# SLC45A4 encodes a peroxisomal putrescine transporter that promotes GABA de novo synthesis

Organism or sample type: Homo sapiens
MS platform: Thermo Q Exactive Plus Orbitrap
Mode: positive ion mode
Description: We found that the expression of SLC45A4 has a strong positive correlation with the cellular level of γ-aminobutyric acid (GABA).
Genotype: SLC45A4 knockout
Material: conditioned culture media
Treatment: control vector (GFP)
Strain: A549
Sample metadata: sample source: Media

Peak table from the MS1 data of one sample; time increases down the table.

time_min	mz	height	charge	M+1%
1.95	237.144	9.2e4	-	-
1.95	214.253	9.1e4	-	-
1.95	327.141	6.0e4	-	-
1.95	322.186	5.2e4	-	-
1.95	115.076	5.1e4	-	-
1.95	123.081	4.6e4	-	-
1.95	306.264	4.4e4	-	-
1.95	386.074	4.3e4	-	-
1.95	123.117	4.2e4	-	-
1.95	396.128	4.2e4	-	-
1.95	197.968	4.1e4	-	-
1.95	264.253	4.0e4	-	-
1.95	240.087	3.9e4	-	-
1.95	237.159	3.9e4	-	-
1.95	138.030	8.9e4	-	-
1.95	246.243	7.4e4	-	-
1.95	264.144	5.1e4	-	-
1.95	95.024	3.9e4	-	-
1.95	191.128	3.9e4	-	-
1.96	230.140	1.0e5	-	-
1.96	413.250	5.7e4	-	-
1.96	82.053	5.3e4	-	-
1.96	209.129	4.9e4	-	-
1.96	302.090	4.0e4	-	-
1.97	160.062	1.6e5	-	-
1.97	148.097	1.5e5	-	-
1.97	226.034	1.3e5	-	-
1.97	290.269	1.1e5	-	-
1.97	192.123	8.6e4	-	-
1.97	166.098	7.1e4	-	-
1.97	178.986	7.1e4	-	-
1.97	198.185	6.6e4	-	-
1.97	214.984	6.3e4	-	-
1.97	403.101	6.1e4	-	-
1.97	168.138	5.4e4	-	-
1.97	172.097	5.4e4	-	-
1.97	272.295	5.4e4	-	-
1.97	198.149	5.2e4	-	-
1.97	242.284	4.9e4	-	-
1.97	244.227	4.5e4	-	-
1.97	175.108	4.4e4	-	-
1.97	289.162	4.3e4	-	-
1.97	325.212	4.2e4	-	-
1.97	186.185	4.1e4	-	-
1.97	186.113	3.8e4	-	-
1.97	193.002	2.0e5	-	-
1.97	152.107	1.9e5	-	-
1.97	182.118	1.1e5	-	-
1.97	207.018	8.8e4	-	-
1.97	760.585	8.1e4	-	-
1.97	200.237	8.0e4	-	-
1.97	194.997	8.0e4	-	-
1.97	372.259	5.7e4	-	-
1.97	153.103	5.6e4	-	-
1.97	829.531	5.3e4	-	-
1.97	179.118	5.1e4	-	-
1.97	253.191	4.6e4	-	-
1.97	284.185	4.4e4	-	-
1.97	240.196	4.0e4	-	-
1.98	351.213	1.9e5	-	-
1.98	703.574	1.4e5	1	44
1.98	158.190	1.4e5	-	-
1.98	719.466	1.4e5	2	72
1.98	522.356	1.3e5	-	-
1.98	195.114	1.3e5	-	-
1.98	402.234	1.2e5	-	-
1.98	697.454	1.1e5	2	64
1.98	443.273	1.1e5	2	52
1.98	272.258	1.1e5	-	-
1.98	741.479	1.1e5	2	67
1.98	201.196	1.1e5	-	-
1.98	785.505	1.1e5	2	70
1.98	636.417	1.0e5	-	-
1.98	221.078	9.4e4	-	-
1.98	399.748	9.0e4	-	-
1.98	369.223	8.8e4	-	-
1.98	124.076	8.6e4	-	-
1.98	168.102	8.1e4	-	-
1.98	807.518	7.4e4	2	74
1.98	308.185	7.0e4	-	-
1.98	724.469	7.0e4	-	-
1.98	653.928	6.6e4	-	-
1.98	227.175	6.3e4	-	-
1.98	146.060	5.9e4	-	-
1.98	231.207	5.6e4	-	-
1.98	350.327	5.6e4	-	-
1.98	184.133	5.5e4	-	-
1.98	181.134	5.2e4	-	-
1.98	241.095	5.0e4	-	-
1.98	126.092	4.9e4	-	-
1.98	293.196	4.7e4	-	-
1.98	316.175	4.6e4	-	-
1.98	156.113	4.2e4	-	-
1.98	88.040	4.0e4	-	-
1.98	302.269	4.0e4	-	-
1.98	278.212	4.0e4	-	-
1.98	156.138	2.0e5	-	-
1.98	335.106	1.9e5	-	-
1.98	270.155	1.9e5	-	-
1.98	472.276	1.7e5	1	22
1.98	421.260	1.5e5	2	42
1.98	548.364	1.4e5	-	-
1.98	226.129	1.3e5	-	-
1.98	207.144	1.3e5	-	-
1.98	182.081	1.2e5	-	-
1.98	416.286	1.2e5	-	-
1.98	219.174	1.2e5	-	-
1.98	437.291	1.1e5	-	-
1.98	675.440	1.0e5	2	73
1.98	267.180	9.0e4	-	-
1.98	446.260	8.6e4	-	-
1.98	423.275	8.5e4	-	-
1.98	401.262	8.3e4	-	-
1.98	223.154	8.3e4	-	-
1.98	326.196	7.7e4	-	-
1.98	481.317	7.7e4	-	-
1.98	355.233	7.6e4	-	-
1.98	176.071	7.4e4	-	-
1.98	174.149	6.6e4	-	-
1.98	138.066	5.1e4	-	-
1.98	135.067	5.0e4	-	-
1.98	182.139	4.8e4	-	-
1.98	140.046	4.8e4	-	-
1.98	155.154	4.7e4	-	-
1.98	236.165	4.5e4	-	-
1.98	467.299	4.5e4	-	-
1.98	172.170	4.4e4	-	-
1.99	138.091	1.9e5	-	-
1.99	200.201	1.6e5	-	-
1.99	504.338	1.3e5	-	-
1.99	328.212	1.2e5	-	-
1.99	415.278	1.1e5	-	-
1.99	294.206	9.8e4	-	-
1.99	349.122	9.1e4	-	-
1.99	191.092	9.0e4	-	-
1.99	296.171	9.0e4	-	-
1.99	327.201	8.4e4	-	-
1.99	459.304	8.0e4	-	-
1.99	305.158	7.7e4	-	-
1.99	144.175	7.3e4	-	-
1.99	139.087	6.4e4	-	-
1.99	325.121	5.9e4	-	-
1.99	379.750	5.8e4	-	-
1.99	182.190	5.3e4	-	-
1.99	209.138	5.2e4	-	-
1.99	240.181	5.0e4	-	-
1.99	258.279	4.7e4	-	-
1.99	251.176	4.2e4	-	-
1.99	210.113	4.2e4	-	-
1.99	652.412	2.0e5	1	31
1.99	261.131	1.9e5	-	-
1.99	230.079	1.9e5	-	-
1.99	692.406	1.9e5	1	37
1.99	160.043	1.8e5	-	-
1.99	209.103	1.7e5	-	-
1.99	297.217	1.7e5	-	-
1.99	358.207	1.6e5	-	-
1.99	428.249	1.3e5	-	-
1.99	377.233	1.3e5	2	45
1.99	696.438	1.3e5	-	-
1.99	592.390	1.2e5	-	-
1.99	150.055	1.2e5	-	-
1.99	460.312	1.2e5	-	-
1.99	157.170	1.1e5	-	-
1.99	357.236	1.0e5	-	-
1.99	395.239	9.8e4	-	-
1.99	155.118	9.7e4	-	-
1.99	736.432	9.6e4	-	-
1.99	321.131	9.6e4	-	-
1.99	763.492	9.3e4	2	90
1.99	126.066	9.1e4	-	-
1.99	465.286	8.3e4	-	-
1.99	680.443	7.9e4	-	-
1.99	393.265	7.7e4	-	-
1.99	631.414	7.3e4	-	-
1.99	299.149	7.3e4	-	-
1.99	235.118	6.9e4	-	-
1.99	368.254	6.5e4	-	-
1.99	253.128	6.5e4	-	-
1.99	347.083	6.4e4	-	-
1.99	740.464	6.1e4	-	-
1.99	167.118	5.9e4	-	-
1.99	282.207	5.9e4	-	-
1.99	490.286	5.7e4	-	-
1.99	332.183	5.7e4	-	-
1.99	84.056	5.4e4	-	-
1.99	156.102	5.3e4	-	-
1.99	439.265	5.2e4	-	-
1.99	185.129	4.8e4	-	-
1.99	213.153	4.4e4	-	-
1.99	263.121	4.1e4	-	-
2.00	399.249	2.0e5	-	-
2.00	357.087	7.7e4	-	-
2.00	353.091	5.4e4	-	-
2.00	355.220	5.2e4	-	-
2.01	225.030	9.1e4	-	-
2.01	503.330	4.9e4	-	-
2.01	319.137	4.2e4	-	-
2.01	184.003	1.0e5	-	-
2.01	172.058	9.3e4	-	-
2.01	275.110	8.8e4	-	-
2.01	384.223	7.8e4	-	-
2.01	201.976	6.5e4	-	-
2.01	163.100	6.5e4	-	-
2.01	340.197	5.9e4	-	-
2.01	780.459	5.9e4	-	-
2.01	141.102	5.8e4	-	-
2.01	177.112	5.4e4	-	-
2.02	231.084	1.4e5	-	-
2.02	185.165	6.8e4	-	-
2.02	192.945	5.3e4	-	-
2.02	267.144	4.5e4	-	-
2.02	228.196	4.0e4	-	-
2.02	226.180	1.7e5	-	-
2.02	244.191	8.1e4	-	-
2.02	482.405	3.7e4	-	-
2.03	226.144	3.9e4	-	-
2.04	325.102	5.9e4	-	-
2.04	266.971	4.2e4	-	-
2.08	167.049	1.1e5	-	-
2.08	166.052	9.0e4	-	-
2.08	203.223	7.4e4	-	-
2.08	185.021	5.2e4	-	-
2.09	177.038	5.8e4	-	-
2.09	183.062	4.8e4	-	-
2.09	210.019	4.1e4	-	-
2.09	234.170	3.8e4	-	-
2.09	152.203	8.1e4	-	-
2.11	241.050	2.0e5	-	-
2.11	140.068	5.2e4	-	-
2.14	253.044	8.2e4	-	-
2.14	184.046	4.9e4	-	-
2.14	200.034	9.0e4	-	-
2.15	158.013	5.8e4	-	-
2.17	538.881	7.1e4	-	-
2.17	556.910	5.9e4	-	-
2.17	268.175	3.9e4	-	-
2.18	115.123	9.7e4	-	-
2.18	127.123	4.4e4	-	-
2.19	222.005	1.7e5	-	-
2.19	579.908	5.5e4	-	-
2.19	184.057	4.9e4	-	-
2.20	166.055	4.0e4	-	-
2.21	452.278	3.8e4	-	-
2.22	584.356	2.0e5	1	28
2.22	628.383	2.0e5	-	-
2.22	606.369	2.0e5	2	63
2.22	103.132	3.7e4	-	-
2.23	562.343	2.0e5	2	53
2.23	651.399	4.8e4	-	-
2.23	518.317	1.3e5	2	51
2.24	672.910	9.5e4	-	-
2.24	496.304	9.0e4	2	56
2.25	540.330	1.7e5	2	53
2.25	474.291	7.5e4	2	45
2.26	650.396	1.7e5	-	-
2.26	628.884	1.4e5	-	-
2.26	584.858	1.4e5	-	-
2.26	672.409	1.3e5	-	-
2.26	694.924	8.1e4	-	-
2.26	607.373	5.3e4	-	-
2.28	650.897	1.1e5	-	-
2.28	341.252	4.4e4	-	-
2.29	694.422	9.9e4	1	33
2.29	716.435	6.8e4	-	-
2.29	629.386	4.8e4	-	-
2.29	399.178	4.6e4	-	-
2.29	242.053	3.8e4	-	-
2.30	262.982	4.2e4	-	-
2.30	673.411	4.1e4	-	-
2.30	180.978	5.9e4	-	-
2.31	738.448	4.7e4	-	-
2.31	563.346	4.4e4	-	-
2.32	167.093	1.6e5	-	-
2.32	619.882	8.6e4	-	-
2.33	614.939	1.9e5	1	27
2.33	214.988	1.8e5	-	-
2.33	535.883	1.7e5	-	-
2.33	576.910	1.2e5	-	-
2.33	588.959	9.6e4	-	-
2.33	595.935	8.8e4	-	-
2.33	256.014	5.2e4	-	-
2.33	550.915	4.2e4	-	-
2.33	540.890	3.9e4	-	-
2.33	124.024	3.9e4	-	-
2.33	134.060	5.1e4	-	-
2.36	716.936	5.6e4	-	-
2.36	202.144	3.9e4	-	-
2.38	176.139	1.7e5	-	-
2.38	133.983	1.3e5	-	-
2.38	219.110	6.0e4	-	-
2.39	225.072	6.0e4	-	-
2.39	284.126	4.5e4	-	-
2.42	258.030	4.9e4	-	-
2.43	163.983	4.3e4	-	-
2.45	128.954	5.5e4	-	-
2.48	556.910	1.4e5	-	-
2.48	576.910	1.1e5	-	-
2.48	248.170	5.5e4	-	-
2.50	167.082	6.9e4	-	-
2.50	96.056	3.9e4	-	-
2.52	150.055	1.9e5	-	-
2.53	230.248	3.7e4	-	-
2.54	101.108	5.1e4	-	-
2.60	256.014	3.9e4	-	-
2.64	158.097	4.3e4	-	-
2.68	89.054	5.3e4	-	-
2.69	121.065	4.1e4	-	-
2.72	204.102	4.0e4	-	-
2.74	576.910	2.0e5	-	-
2.74	214.988	1.6e5	-	-
2.74	588.959	1.6e5	-	-
2.74	619.882	1.5e5	-	-
2.74	595.935	1.3e5	-	-
2.74	256.014	6.5e4	-	-
2.74	366.139	3.9e4	-	-
2.74	282.118	3.7e4	-	-
2.80	175.001	1.9e5	-	-
2.81	176.997	7.4e4	-	-
2.82	528.180	5.0e4	-	-
2.82	197.968	4.8e4	-	-
2.84	162.907	7.9e4	-	-
2.86	159.970	4.6e4	-	-
2.87	141.983	6.3e4	-	-
2.89	550.915	6.0e4	-	-
2.89	540.890	5.5e4	-	-
2.90	576.910	1.9e5	-	-
2.90	595.935	1.4e5	-	-
2.90	619.882	1.4e5	-	-
2.90	588.959	1.4e5	-	-
2.90	240.028	6.5e4	-	-
2.90	256.014	6.1e4	-	-
2.90	612.941	5.2e4	-	-
2.90	478.860	4.6e4	-	-
2.90	567.942	4.5e4	-	-
2.92	239.978	5.1e4	-	-
2.95	181.015	5.3e4	-	-
2.96	345.231	4.3e4	-	-
2.98	393.298	4.4e4	-	-
2.98	146.019	3.8e4	-	-
2.99	576.910	1.4e5	-	-
2.99	619.882	1.2e5	-	-
2.99	588.959	1.1e5	-	-
2.99	595.935	1.0e5	-	-
2.99	256.014	6.3e4	-	-
2.99	550.915	4.9e4	-	-
2.99	478.859	4.8e4	-	-
3.02	214.988	1.7e5	-	-
3.02	246.170	8.4e4	-	-
3.02	227.991	4.7e4	-	-
3.02	402.233	4.0e4	-	-
3.07	598.914	4.6e4	-	-
3.10	335.181	4.4e4	-	-
3.11	80.948	2.0e5	-	-
3.11	88.040	3.9e4	-	-
3.11	173.916	3.8e4	-	-
3.11	197.961	3.7e4	-	-
3.11	82.946	7.7e4	-	-
3.11	214.943	6.6e4	-	-
3.11	406.280	5.5e4	-	-
3.11	216.940	4.4e4	-	-
3.12	198.011	1.3e5	-	-
3.12	233.100	6.1e4	-	-
3.12	187.058	5.8e4	-	-
3.12	156.102	4.2e4	-	-
3.12	243.064	4.2e4	-	-
3.12	115.062	3.9e4	-	-
3.13	156.984	1.1e5	-	-
3.13	209.987	5.4e4	-	-
3.13	116.046	1.0e5	-	-
3.14	323.197	4.0e4	-	-
3.14	144.040	1.9e5	-	-
3.14	232.047	6.8e4	-	-
3.14	722.017	4.4e4	-	-
3.14	191.091	3.7e4	-	-
3.15	249.073	1.4e5	-	-
3.15	214.036	5.2e4	-	-
3.15	528.180	4.2e4	-	-
3.16	215.983	6.8e4	-	-
3.16	113.054	5.1e4	-	-
3.16	222.062	5.1e4	-	-
3.16	179.057	4.1e4	-	-
3.17	305.157	4.2e4	-	-
3.18	595.934	5.5e4	-	-
3.18	220.118	4.2e4	-	-
3.19	211.118	5.1e4	-	-
3.20	552.060	7.2e4	-	-
3.20	342.044	4.8e4	-	-
3.20	340.047	1.2e5	-	-
3.20	446.054	8.4e4	-	-
3.22	150.113	1.0e5	-	-
3.22	252.171	4.9e4	-	-
3.25	710.071	4.8e4	-	-
3.26	719.058	1.7e5	-	-
3.26	448.051	5.2e4	-	-
3.27	177.044	3.9e4	-	-
3.28	714.064	1.1e5	-	-
3.28	553.059	8.2e4	-	-
3.28	716.061	7.4e4	-	-
3.28	721.055	5.4e4	-	-
